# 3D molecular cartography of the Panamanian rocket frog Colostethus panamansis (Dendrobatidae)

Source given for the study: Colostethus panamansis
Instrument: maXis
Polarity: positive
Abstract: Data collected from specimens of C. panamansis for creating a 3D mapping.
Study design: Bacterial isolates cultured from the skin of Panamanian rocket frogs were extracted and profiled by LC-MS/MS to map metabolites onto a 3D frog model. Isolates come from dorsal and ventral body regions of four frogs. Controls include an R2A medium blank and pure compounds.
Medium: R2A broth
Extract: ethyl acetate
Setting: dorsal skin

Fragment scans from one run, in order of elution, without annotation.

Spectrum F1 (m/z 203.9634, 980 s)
ProductMz	Relative
203.9621	1.00
201.9655	0.05
186.9488	0.03
186.0753	0.03
185.9475	0.32
183.9968	0.03
183.9554	0.07
178.9401	0.05
177.9332	0.08
177.1374	0.03
168.9456	0.12
167.9368	0.31
164.9900	0.03
157.1266	0.05
150.9214	0.05
149.9222	0.06
146.0901	0.08
143.9694	0.06
136.0025	0.05
116.9802	0.03
104.9127	0.04

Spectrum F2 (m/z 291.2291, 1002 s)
ProductMz	Relative
281.9171	0.07
254.9396	0.07
250.2111	0.19
249.2139	1.00
244.9229	0.07
233.1810	0.31
231.0777	0.08
228.0613	0.08
216.8896	0.06
193.1542	0.06
185.9441	0.08
164.9873	0.08

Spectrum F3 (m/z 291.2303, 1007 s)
ProductMz	Relative
291.2273	0.06
275.9238	0.05
250.2153	0.20
249.2138	1.00
249.1752	0.12
232.2092	0.06
219.1549	0.04
203.1308	0.05
191.1347	0.05
172.8792	0.07
119.0636	0.04
113.1116	0.06

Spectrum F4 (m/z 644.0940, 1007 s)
ProductMz	Relative
644.0886	1.00
622.2081	0.06
602.0925	0.24
589.7606	0.04
579.7266	0.05
576.8088	0.07
572.8797	0.04
563.0956	0.05
561.0912	0.06
533.8346	0.04
504.7886	0.04
495.9800	0.06
473.8061	0.06
470.5399	0.05
468.3932	0.05
454.8118	0.05
447.8195	0.05
310.9210	0.05
283.9236	0.05
259.9360	0.05
149.0757	0.13

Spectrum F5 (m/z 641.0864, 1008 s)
ProductMz	Relative
641.0878	0.32
639.0453	0.17
622.1262	0.17
621.1088	0.19
603.0873	0.42
602.0927	1.00
549.2320	0.16
540.0819	0.20
518.0598	0.25
509.7536	0.20
489.3242	0.25
472.8934	0.17
428.9027	0.19
408.8538	0.25
346.1196	0.22
249.0389	0.19
105.0447	0.19

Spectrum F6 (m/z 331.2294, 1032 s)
ProductMz	Relative
331.2312	0.07
320.3979	0.09
315.9268	0.11
311.2344	0.07
287.9217	0.05
278.8463	0.07
277.9010	0.07
267.8882	0.10
254.9375	0.05
244.8996	0.06
232.8580	0.09
230.8972	0.07
220.8915	0.05
150.0829	0.13
149.0786	1.00
106.0548	0.08
105.0469	0.15

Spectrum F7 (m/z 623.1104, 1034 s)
ProductMz	Relative
623.1082	1.00
559.0850	0.04
558.0867	0.33
541.0740	0.13
540.0726	0.94
479.0482	0.04
478.0486	0.40
476.0536	0.24
458.0406	0.06
456.0442	0.20
416.0256	0.12
414.0282	0.15
396.0170	0.05
394.0192	0.23
392.0240	0.04
374.0128	0.04
353.9990	0.04
352.0033	0.08
331.9951	0.14
311.9869	0.04
309.9892	0.04
291.9736	0.04
290.9640	0.05
289.9788	0.06
287.9819	0.05
269.9711	0.04

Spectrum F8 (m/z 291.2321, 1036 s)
ProductMz	Relative
291.2344	0.08
289.1471	0.06
272.9576	0.05
250.2195	0.26
249.2620	0.05
249.2149	1.00
234.1758	0.05
233.1869	0.14
215.0163	0.06
208.9066	0.05
203.1244	0.06
190.8981	0.05
159.1364	0.05
107.9671	0.06

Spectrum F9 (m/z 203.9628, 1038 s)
ProductMz	Relative
203.9622	1.00
201.9670	0.08
193.9246	0.08
185.9489	0.42
184.9763	0.05
184.9326	0.05
183.9302	0.06
182.9256	0.09
178.9396	0.10
177.9283	0.06
168.9433	0.13
167.9372	0.45
166.9619	0.08
160.9290	0.08
150.9743	0.05
149.9290	0.17
148.9483	0.07
134.9812	0.05
134.9174	0.06
132.9244	0.07
116.9823	0.06
105.0031	0.05

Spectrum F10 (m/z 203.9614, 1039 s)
ProductMz	Relative
203.9624	1.00
187.9636	0.05
186.9606	0.15
185.9509	0.34
184.9857	0.07
177.9346	0.13
169.9501	0.06
168.9449	0.11
167.9353	0.30
149.9262	0.17
148.9542	0.06
135.9583	0.05
132.9219	0.07
132.0707	0.05
105.0817	0.05

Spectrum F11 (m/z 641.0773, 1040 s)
ProductMz	Relative
622.1422	0.11
602.0993	1.00
582.1017	0.11
560.9274	0.12
529.8841	0.15
528.9040	0.12
483.4990	0.12
480.0083	0.15
416.0676	0.16
392.9532	0.14
316.9846	0.11
201.1126	0.14

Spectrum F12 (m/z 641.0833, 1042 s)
ProductMz	Relative
638.0426	0.44
623.1246	0.34
602.1078	1.00
590.8472	0.51
540.0716	0.33
528.2917	0.33
503.7612	0.61
456.8465	0.37
440.3772	0.50
418.0039	0.34
375.8509	0.34
372.0159	0.62
269.0232	0.37
210.1874	0.37

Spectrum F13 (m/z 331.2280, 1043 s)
ProductMz	Relative
329.2250	0.06
315.9183	0.10
297.1501	0.05
296.8820	0.06
256.9096	0.06
240.9090	0.06
225.0629	0.06
149.0779	1.00
116.9763	0.08
105.0463	0.27

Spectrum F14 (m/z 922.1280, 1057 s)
ProductMz	Relative
922.1231	1.00
861.7444	0.04
794.9988	0.05
790.0820	0.06
678.0626	0.05
658.0955	0.04
622.0988	0.13
370.0082	0.05
365.1745	0.04
301.2371	0.05
301.1772	0.07
248.9931	0.04
198.0125	0.04

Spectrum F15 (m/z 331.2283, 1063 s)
ProductMz	Relative
329.3398	0.06
314.9588	0.07
308.9370	0.06
304.9195	0.05
264.9236	0.07
150.0793	0.17
149.0781	1.00
105.0481	0.10

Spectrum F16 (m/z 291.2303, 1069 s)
ProductMz	Relative
291.2323	0.10
250.2180	0.21
249.2646	0.05
249.2138	1.00
239.8966	0.06
236.9342	0.05
235.1930	0.05
233.1829	0.10
228.2314	0.05
219.1970	0.05
217.1891	0.08
191.1237	0.06
188.1341	0.06
183.1427	0.05
177.0721	0.04
175.1331	0.06
147.0661	0.06

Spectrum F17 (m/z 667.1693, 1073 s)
ProductMz	Relative
624.1165	0.03
623.1253	0.15
622.2133	0.02
622.1086	1.00
622.0500	0.14
558.0851	0.05
554.0414	0.02
540.0798	0.06
456.0648	0.02
164.9390	0.02

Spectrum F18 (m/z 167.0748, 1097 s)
ProductMz	Relative
167.0770	0.13
152.9718	0.16
151.0410	1.00
150.9731	0.14
149.9808	0.18
135.0203	0.13
134.0233	0.14
133.0308	0.33
126.1401	0.15
118.9544	0.13
117.9965	0.20
115.0168	0.25

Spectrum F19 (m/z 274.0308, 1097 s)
ProductMz	Relative
264.2075	0.09
260.9858	0.76
260.0007	0.17
259.7469	0.07
259.0069	1.00
243.9751	0.10
242.9722	0.42
240.9953	0.77
239.9941	0.07
238.9984	0.07
236.9582	0.11
235.1947	0.17
234.9491	0.08
230.1510	0.07
224.9625	0.35
223.9809	0.10
222.9818	0.19
218.1317	0.07
216.0546	0.09
207.9597	0.08
206.9451	0.15
204.9674	0.28
203.1488	0.08
202.9882	0.06
179.1325	0.07
153.1021	0.07
149.0742	0.08
112.0945	0.07

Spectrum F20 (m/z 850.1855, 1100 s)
ProductMz	Relative
694.4802	0.09
645.1046	0.11
644.0903	0.52
622.1024	0.11
560.6913	0.10
473.3413	0.10
389.2695	0.10
367.2583	0.09
344.2639	0.10
333.2395	0.12
309.2030	0.12
273.1661	0.09
237.1858	0.10
233.1834	0.11
231.2129	0.13
230.0799	0.14
229.0791	1.00
221.1445	0.18
219.1700	0.13
203.1314	0.19
177.1127	0.11
155.0877	0.17
145.1168	0.12
143.1035	0.16
143.0849	0.13
135.0959	0.13
107.0618	0.13
97.0785	0.13

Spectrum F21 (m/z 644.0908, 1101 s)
ProductMz	Relative
644.0892	1.00
641.4487	0.29
628.6053	0.07
565.8761	0.07
469.3136	0.07
444.0797	0.07
418.2842	0.06
409.8461	0.10
407.0841	0.07
365.1871	0.08
361.0386	0.10
355.0400	0.10
338.9015	0.07
331.2268	0.07
323.1858	0.09
303.2009	0.07
301.1705	0.07
193.0058	0.08
192.0734	0.07
170.1156	0.08
159.1415	0.09
159.1076	0.06
151.0923	0.08
125.1301	0.07
123.0965	0.07
121.1116	0.09
107.0585	0.07
103.0707	0.08

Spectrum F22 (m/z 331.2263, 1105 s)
ProductMz	Relative
277.1938	0.04
270.2789	0.03
270.0091	0.03
269.2419	0.05
265.9880	0.05
231.2382	0.04
227.2256	0.04
225.0674	0.05
221.1065	0.04
209.1516	0.04
203.9669	0.04
150.0775	0.16
149.0774	1.00
135.0989	0.04
130.0939	0.03
126.0823	0.04
111.0948	0.04
107.0626	0.05
105.0472	0.36

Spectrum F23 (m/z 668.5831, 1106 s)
ProductMz	Relative
664.2798	0.03
624.0988	0.04
623.1032	0.07
622.1063	0.68
502.9660	0.04
463.1449	0.05
454.3183	0.03
412.0346	0.05
397.0038	0.04
360.8699	0.04
355.3662	0.04
329.8703	0.04
315.1562	0.04
312.3372	0.38
311.3299	1.00
297.1778	0.04
289.0774	0.05
255.2646	0.04
232.1270	0.04
205.0782	0.04
198.1551	0.04
196.8891	0.07
155.0904	0.04
147.0799	0.04
130.1039	0.05
127.0816	0.06
109.1143	0.05
103.0522	0.05

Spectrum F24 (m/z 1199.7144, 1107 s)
ProductMz	Relative
425.2508	0.06
381.2220	0.08
367.2029	0.09
345.1917	0.07
331.1731	0.07
293.1999	0.06
281.1406	0.07
275.1818	0.06
263.1782	0.18
249.1625	0.17
231.1515	0.10
217.1315	0.09
214.1410	0.06
213.1389	0.27
205.1299	0.39
203.1160	0.09
199.1192	0.21
191.1154	0.29
185.1015	0.09
173.1005	0.31
157.1022	0.09
156.0902	0.11
155.0885	1.00
141.0730	0.26
125.0767	0.06
109.0447	0.13
97.0806	0.07
95.0591	0.06

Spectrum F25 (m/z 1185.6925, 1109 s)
ProductMz	Relative
615.3527	0.05
539.8195	0.07
515.2748	0.05
425.2507	0.06
395.2342	0.07
389.2207	0.07
381.2268	0.06
367.1998	0.05
331.1794	0.11
249.1650	0.13
237.1018	0.05
235.1405	0.05
231.1518	0.14
218.1472	0.06
217.1302	0.09
213.1400	0.16
205.1299	0.10
199.1171	0.08
191.1164	0.26
173.0997	0.28
159.0815	0.17
156.0937	0.05
155.0877	1.00
155.0512	0.06
141.0709	0.16
113.0721	0.05
99.0541	0.05
95.0584	0.05

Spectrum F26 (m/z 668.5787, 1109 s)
ProductMz	Relative
651.5397	0.02
623.1099	0.06
622.1070	0.24
602.1795	0.02
597.0804	0.03
540.0682	0.04
520.1035	0.02
509.6868	0.02
448.2502	0.02
399.3947	0.03
360.0881	0.03
313.3386	0.02
312.3373	0.22
311.3335	1.00
309.1729	0.05
285.1295	0.02
256.9345	0.02
255.1520	0.02
228.1082	0.02
213.1435	0.03
196.0838	0.02
145.1189	0.03
134.1135	0.03
129.0840	0.03

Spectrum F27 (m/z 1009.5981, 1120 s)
ProductMz	Relative
907.1152	0.05
756.2044	0.06
425.2495	0.05
412.0628	0.06
393.2623	0.05
373.1892	0.05
363.2083	0.10
354.1540	0.05
331.1760	0.09
271.1101	0.05
249.1646	0.09
231.1507	0.09
217.1298	0.08
213.1388	0.19
205.1335	0.17
184.9543	0.07
173.1039	0.21
169.0460	0.05
155.0882	1.00
141.0766	0.09
139.0891	0.07
126.0825	0.06
116.9670	0.06
113.0745	0.09
111.0612	0.09
109.0393	0.05
101.0723	0.06
95.0595	0.06

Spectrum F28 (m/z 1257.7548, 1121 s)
ProductMz	Relative
440.2721	0.05
439.2751	0.08
381.2173	0.06
367.2011	0.09
317.1669	0.05
315.2196	0.06
293.2021	0.05
271.1816	0.04
263.1800	0.12
257.1711	0.06
249.1616	0.25
235.1469	0.06
231.1524	0.04
217.1359	0.05
213.1382	0.29
205.1301	0.30
199.1230	0.05
191.1114	0.12
173.1016	0.14
159.0836	0.07
156.0954	0.11
155.0888	1.00
143.0871	0.05
141.0735	0.15
133.1008	0.08
125.0739	0.06
97.0750	0.04
95.0592	0.05

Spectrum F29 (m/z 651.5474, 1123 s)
ProductMz	Relative
649.6091	0.04
591.3440	0.02
556.3286	0.03
528.3662	0.02
477.2365	0.02
469.3529	0.02
420.2823	0.02
419.1854	0.02
415.2980	0.02
393.1584	0.03
387.1136	0.03
337.1424	0.08
313.2788	0.03
312.3381	0.20
311.3318	1.00
305.2119	0.02
265.2076	0.02
253.1166	0.03
221.1617	0.02
221.1354	0.02
185.1032	0.03
163.1129	0.03
155.0892	0.03
147.0398	0.03
123.0624	0.03
113.0708	0.02
107.9792	0.03
103.0584	0.03

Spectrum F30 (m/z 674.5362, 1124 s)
ProductMz	Relative
674.5358	1.00
618.2642	0.02
616.5205	0.05
615.5144	0.11
494.9435	0.02
464.4750	0.02
448.2166	0.02
447.0042	0.02
409.2455	0.02
407.2386	0.04
354.9860	0.02
315.3372	0.02
314.3373	0.03
311.3270	0.03
295.2458	0.02
289.0191	0.02
288.1784	0.02
244.8734	0.02
242.0474	0.02
237.1338	0.02
219.0527	0.02
201.1291	0.02
198.1048	0.03
181.1084	0.02
177.1369	0.02
173.1071	0.02
117.9774	0.02
109.0417	0.02

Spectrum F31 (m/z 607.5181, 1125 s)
ProductMz	Relative
590.4216	0.03
551.3397	0.03
549.6689	0.04
545.3447	0.03
536.3398	0.03
404.0612	0.04
365.2360	0.03
365.1833	0.06
363.2141	0.03
361.2523	0.03
337.1351	0.03
332.2215	0.04
325.2481	0.07
313.3307	0.10
312.3357	0.32
311.3327	1.00
293.2331	0.03
239.1159	0.03
227.0156	0.03
210.1479	0.04
209.1430	0.09
205.1437	0.03
177.0421	0.03
173.1134	0.08
135.0936	0.07
133.1036	0.08
121.1127	0.04
97.0754	0.04

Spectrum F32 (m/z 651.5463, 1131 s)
ProductMz	Relative
649.4521	0.04
593.2419	0.02
406.9728	0.03
371.2074	0.03
345.2841	0.03
343.1593	0.03
338.1445	0.05
337.1526	0.08
335.2466	0.03
333.1297	0.03
312.3365	0.20
311.3317	1.00
311.2934	0.05
303.1938	0.02
295.9436	0.02
283.3045	0.02
281.2240	0.02
263.0327	0.03
241.0895	0.02
235.1476	0.02
227.0669	0.03
209.1351	0.03
195.1263	0.02
193.0675	0.02
184.0599	0.03
159.9926	0.03
131.1257	0.03
97.1063	0.03

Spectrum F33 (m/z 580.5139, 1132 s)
ProductMz	Relative
577.4349	0.02
524.4416	0.03
523.9781	0.02
497.1458	0.03
491.2466	0.03
401.3596	0.02
359.2212	0.03
343.1657	0.02
337.1461	0.03
334.1262	0.02
325.2348	0.03
322.2889	0.04
312.3349	0.18
311.3317	1.00
307.2213	0.03
302.1139	0.03
290.0662	0.02
287.1921	0.03
283.3149	0.03
279.2049	0.03
259.1659	0.02
247.1756	0.02
247.1077	0.02
221.1146	0.02
218.0936	0.03
207.0366	0.02
170.1061	0.03
129.0693	0.03

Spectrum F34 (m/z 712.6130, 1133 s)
ProductMz	Relative
709.4117	0.08
695.5671	0.06
651.4890	0.11
577.7543	0.07
487.0287	0.05
403.2786	0.05
395.3348	0.05
383.2943	0.05
379.2269	0.06
371.2332	0.05
365.1835	0.05
351.1862	0.05
334.2500	0.06
334.1140	0.06
325.1943	0.05
312.3367	0.42
311.3300	1.00
307.9819	0.05
302.1153	0.06
261.0506	0.05
255.1845	0.05
255.0843	0.05
249.1770	0.05
217.9205	0.08
209.1033	0.05
187.0114	0.05
137.1515	0.05
103.0574	0.06

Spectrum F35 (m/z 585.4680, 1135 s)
ProductMz	Relative
585.4682	1.00
583.5029	0.01
582.5084	0.01
558.0804	0.01
527.4530	0.04
510.4051	0.01
476.0677	0.02
401.1271	0.01
394.0103	0.01
387.2903	0.01
380.0320	0.01
355.2241	0.01
353.3258	0.01
321.1830	0.01
319.1754	0.14
319.1101	0.01
311.1821	0.01
301.1589	0.01
291.1772	0.01
279.1926	0.01
279.1689	0.01
267.1907	0.01
261.1689	0.01
229.0771	0.01
192.0328	0.01
188.0288	0.01
149.1227	0.01
127.9497	0.01

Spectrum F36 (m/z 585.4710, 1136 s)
ProductMz	Relative
585.4709	1.00
583.3417	0.01
582.5394	0.01
567.3701	0.01
567.2401	0.01
558.0849	0.02
536.2653	0.01
528.4597	0.01
527.4583	0.07
515.3886	0.01
438.3588	0.01
403.3362	0.01
373.0283	0.01
338.1507	0.01
320.1786	0.02
319.1745	0.18
312.3409	0.04
311.3211	0.02
301.1302	0.01
293.1519	0.01
275.1426	0.02
271.0159	0.01
233.0765	0.01
223.1400	0.01
182.2279	0.01
163.1738	0.01
139.0963	0.01
115.0891	0.01

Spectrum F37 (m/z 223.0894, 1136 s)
ProductMz	Relative
209.0377	1.00
208.9999	0.33
207.0553	0.36
199.9810	0.22
195.1224	0.32
191.0244	0.45
169.1005	0.21
155.9930	0.22

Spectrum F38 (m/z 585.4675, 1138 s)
ProductMz	Relative
585.4694	1.00
583.3435	0.01
582.5143	0.01
571.9671	0.01
570.1294	0.01
558.0740	0.01
528.4576	0.01
527.4535	0.06
406.0690	0.01
337.1404	0.01
320.1786	0.02
319.1754	0.16
313.3434	0.02
312.3347	0.02
311.3332	0.02
251.0561	0.01
229.1605	0.01
227.2290	0.01
192.9580	0.01
183.1329	0.01
133.1139	0.01
123.0552	0.01

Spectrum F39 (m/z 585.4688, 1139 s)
ProductMz	Relative
585.4680	1.00
582.5192	0.01
528.4680	0.01
527.4556	0.05
320.1793	0.02
319.1742	0.13
313.3383	0.01
312.3358	0.02
311.3336	0.01
301.1665	0.01

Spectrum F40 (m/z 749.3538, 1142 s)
ProductMz	Relative
749.3571	1.00
747.5685	0.09
703.3548	0.05
664.1541	0.06
660.5616	0.04
659.5480	0.08
659.3435	0.07
614.3390	0.04
569.3483	0.05
503.1067	0.05
445.2271	0.05
354.2838	0.05
347.0751	0.05
341.1299	0.04
337.1414	0.04
311.1791	0.04
307.2338	0.06
291.0740	0.04
286.1892	0.04
247.1136	0.04
244.1219	0.07
235.1560	0.05
227.2278	0.05
221.1371	0.07
210.1069	0.04
163.0606	0.04
144.0842	0.05
99.0836	0.05

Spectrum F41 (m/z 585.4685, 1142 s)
ProductMz	Relative
585.4689	1.00
528.4598	0.01
527.4553	0.06
320.1796	0.01
319.1755	0.15
313.3369	0.01
312.3355	0.01
311.3337	0.01
301.1657	0.01

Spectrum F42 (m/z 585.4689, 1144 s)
ProductMz	Relative
585.4685	1.00
528.4581	0.01
527.4544	0.04
320.1778	0.02
319.1754	0.20
313.3390	0.01
312.3348	0.01
311.3335	0.01
301.1603	0.01
261.1623	0.01

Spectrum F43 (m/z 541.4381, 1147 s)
ProductMz	Relative
541.4372	1.00
539.3394	0.02
520.8829	0.03
501.3655	0.02
499.3311	0.02
497.2690	0.02
483.4223	0.05
425.4086	0.03
423.1575	0.02
343.2564	0.03
338.2036	0.02
337.1934	0.02
322.1985	0.02
321.2747	0.02
314.3426	0.02
313.3329	0.02
295.2934	0.02
283.3178	0.10
281.1405	0.02
275.1440	0.13
256.9940	0.02
244.0854	0.02
228.1387	0.02
195.1207	0.03
159.1366	0.02
151.1251	0.02
121.1133	0.02
105.0809	0.03

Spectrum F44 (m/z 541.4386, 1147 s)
ProductMz	Relative
541.4367	1.00
513.3266	0.02
484.4390	0.02
483.4174	0.02
439.3756	0.01
421.1635	0.02
391.2893	0.02
379.0882	0.03
352.3028	0.02
336.3300	0.02
312.3337	0.02
283.2816	0.02
275.1979	0.02
275.1439	0.11
256.1607	0.02
253.1794	0.02
251.2047	0.02
237.1370	0.02
227.2397	0.02
224.7831	0.02
207.1951	0.02
207.0838	0.01
193.1113	0.02
177.1510	0.02
165.1046	0.02
163.1690	0.02
157.9087	0.02
123.1308	0.02

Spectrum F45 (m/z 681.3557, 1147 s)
ProductMz	Relative
681.3568	1.00
679.5397	0.04
636.3477	0.05
635.3574	0.03
607.4631	0.03
593.3757	0.05
592.3489	0.04
591.3441	0.17
589.3293	0.05
546.3288	0.03
545.3395	0.03
365.1840	0.03
359.0753	0.04
339.2196	0.03
338.2737	0.03
337.1422	0.07
329.2061	0.03
320.3039	0.03
257.2889	0.03
256.2687	0.02
245.0256	0.03
239.1230	0.04
196.0397	0.03
178.1150	0.03
177.1328	0.03
138.0799	0.03
123.0544	0.03
111.0957	0.03

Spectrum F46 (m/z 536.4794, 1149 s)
ProductMz	Relative
534.0977	0.03
473.2638	0.03
463.3278	0.03
461.3294	0.04
435.2165	0.03
415.0885	0.03
406.2546	0.03
350.1912	0.04
337.2029	0.03
337.1522	0.03
313.3421	0.05
312.3345	0.34
311.3881	0.05
311.3301	1.00
299.1021	0.05
283.2947	0.04
282.3068	0.04
281.3275	0.03
281.1061	0.03
259.1579	0.03
247.1652	0.03
235.1573	0.03
227.2242	0.03
145.0027	0.04
143.0811	0.03
141.0649	0.03
140.0802	0.03
125.0662	0.03

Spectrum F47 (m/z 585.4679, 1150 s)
ProductMz	Relative
585.4680	1.00
583.3450	0.01
528.4605	0.01
527.4566	0.05
320.1775	0.02
319.1746	0.16
313.3376	0.01
312.3357	0.01
311.3311	0.01

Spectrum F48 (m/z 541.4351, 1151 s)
ProductMz	Relative
541.4359	1.00
483.4233	0.04
312.3398	0.01
276.1454	0.02
275.1453	0.15

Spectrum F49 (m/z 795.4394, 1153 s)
ProductMz	Relative
795.4398	1.00
793.6726	0.03
750.4237	0.04
749.4193	0.03
706.4386	0.09
705.4361	0.10
659.4205	0.03
553.6087	0.04
528.3461	0.03
521.4342	0.03
511.3001	0.04
483.2638	0.04
373.2102	0.03
358.2224	0.03
355.2213	0.06
344.2655	0.04
319.2511	0.03
276.1549	0.04
271.1584	0.03
258.2230	0.03
256.2671	0.05
255.2604	0.13
227.2306	0.09
197.1762	0.03
193.1436	0.03
164.0989	0.04
131.0516	0.03
103.0891	0.03

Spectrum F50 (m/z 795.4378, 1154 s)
ProductMz	Relative
795.4377	1.00
793.2488	0.05
777.4462	0.06
749.4011	0.05
705.4316	0.14
703.4291	0.05
677.3884	0.05
613.5398	0.05
601.5991	0.05
453.1778	0.05
381.3363	0.05
354.0526	0.05
344.2759	0.07
339.3741	0.05
334.1621	0.05
291.1422	0.07
288.1519	0.05
265.1788	0.05
256.2643	0.12
241.2112	0.05
239.1164	0.05
228.2319	0.05
227.2186	0.07
212.1309	0.06
193.1434	0.05
173.0999	0.08
147.0199	0.05
120.0957	0.05

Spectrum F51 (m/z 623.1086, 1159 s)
ProductMz	Relative
623.1096	1.00
558.0850	0.30
541.0768	0.11
540.0730	0.88
479.0492	0.04
478.0468	0.31
476.0508	0.17
458.0365	0.05
456.0408	0.17
416.0210	0.08
414.0286	0.16
396.0193	0.04
394.0173	0.19
354.0008	0.05
352.0029	0.07
331.9958	0.10
312.3364	0.09
311.3329	0.53
291.9681	0.04
289.9763	0.05
269.9660	0.04
